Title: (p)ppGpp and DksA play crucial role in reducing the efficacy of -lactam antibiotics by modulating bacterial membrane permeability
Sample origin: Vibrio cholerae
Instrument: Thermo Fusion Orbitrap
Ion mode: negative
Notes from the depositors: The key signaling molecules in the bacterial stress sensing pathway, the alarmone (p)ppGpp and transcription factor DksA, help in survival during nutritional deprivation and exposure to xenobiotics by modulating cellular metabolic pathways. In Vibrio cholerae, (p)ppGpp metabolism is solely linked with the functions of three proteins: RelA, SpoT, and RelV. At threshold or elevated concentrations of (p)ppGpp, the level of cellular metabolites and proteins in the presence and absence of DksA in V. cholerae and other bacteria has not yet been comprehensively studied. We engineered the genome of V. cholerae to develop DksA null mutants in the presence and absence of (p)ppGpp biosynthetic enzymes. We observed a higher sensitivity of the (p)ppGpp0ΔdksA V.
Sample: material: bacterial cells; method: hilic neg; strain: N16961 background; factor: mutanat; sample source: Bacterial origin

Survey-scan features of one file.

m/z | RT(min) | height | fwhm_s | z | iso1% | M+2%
831.0361 | 7.40 | 5.0e4 | 14 | - | - | -
966.9605 | 7.40 | 5.0e4 | 12 | - | - | -
872.0377 | 7.40 | 4.9e4 | 19 | - | - | -
305.0896 | 7.40 | 4.7e4 | 21 | - | - | -
650.4909 | 7.40 | 4.6e4 | 23 | - | - | -
732.4941 | 7.40 | 4.5e4 | 19 | - | - | -
691.4926 | 7.40 | 4.2e4 | 18 | 2 | 69 | -
140.9467 | 7.40 | 3.8e4 | 19 | - | - | -
676.9934 | 7.40 | 3.7e4 | 18 | - | - | -
907.9789 | 7.40 | 3.6e4 | 19 | 2 | 63 | -
595.4923 | 7.40 | 3.6e4 | 21 | - | - | -
721.9598 | 7.40 | 3.5e4 | 23 | - | - | -
956.4909 | 7.40 | 3.4e4 | 21 | - | - | -
761.5146 | 7.40 | 3.2e4 | 9 | - | - | -
925.5217 | 7.40 | 2.9e4 | 14 | - | - | -
143.0252 | 7.40 | 2.9e4 | 28 | - | - | -
994.9548 | 7.40 | 2.9e4 | 21 | - | - | -
140.9795 | 7.40 | 2.7e4 | 28 | - | - | -
989.9828 | 7.40 | 2.6e4 | 18 | - | - | -
765.9862 | 7.40 | 2.2e4 | 11 | - | - | -
913.5409 | 7.40 | 2.2e4 | 19 | - | - | -
845.4668 | 7.40 | 2.0e4 | 9 | - | - | -
904.9872 | 7.40 | 1.9e4 | 23 | - | - | -
938.9485 | 7.40 | 1.9e4 | 14 | - | - | -
553.0119 | 7.43 | 5.3e4 | 23 | - | - | -
885.9656 | 7.43 | 4.4e4 | 23 | - | - | -
866.9776 | 7.43 | 3.9e4 | 21 | - | - | -
896.5005 | 7.43 | 3.6e4 | 16 | - | - | -
82.0032 | 7.43 | 3.5e4 | 26 | - | - | -
830.9490 | 7.43 | 3.4e4 | 25 | - | - | -
937.5020 | 7.43 | 3.3e4 | 16 | - | - | -
494.9956 | 7.43 | 3.2e4 | 21 | - | - | -
948.9814 | 7.43 | 2.6e4 | 18 | - | - | -
468.9066 | 7.43 | 2.5e4 | 14 | - | - | -
770.9774 | 7.43 | 2.5e4 | 14 | - | - | -
756.5428 | 7.43 | 2.1e4 | 18 | - | - | -
837.9567 | 7.43 | 2.0e4 | 21 | - | - | -
171.0275 | 7.43 | 2.0e4 | 21 | - | - | -
359.9983 | 7.43 | 2.0e4 | 18 | - | - | -
594.9761 | 7.43 | 1.9e4 | 23 | - | - | -
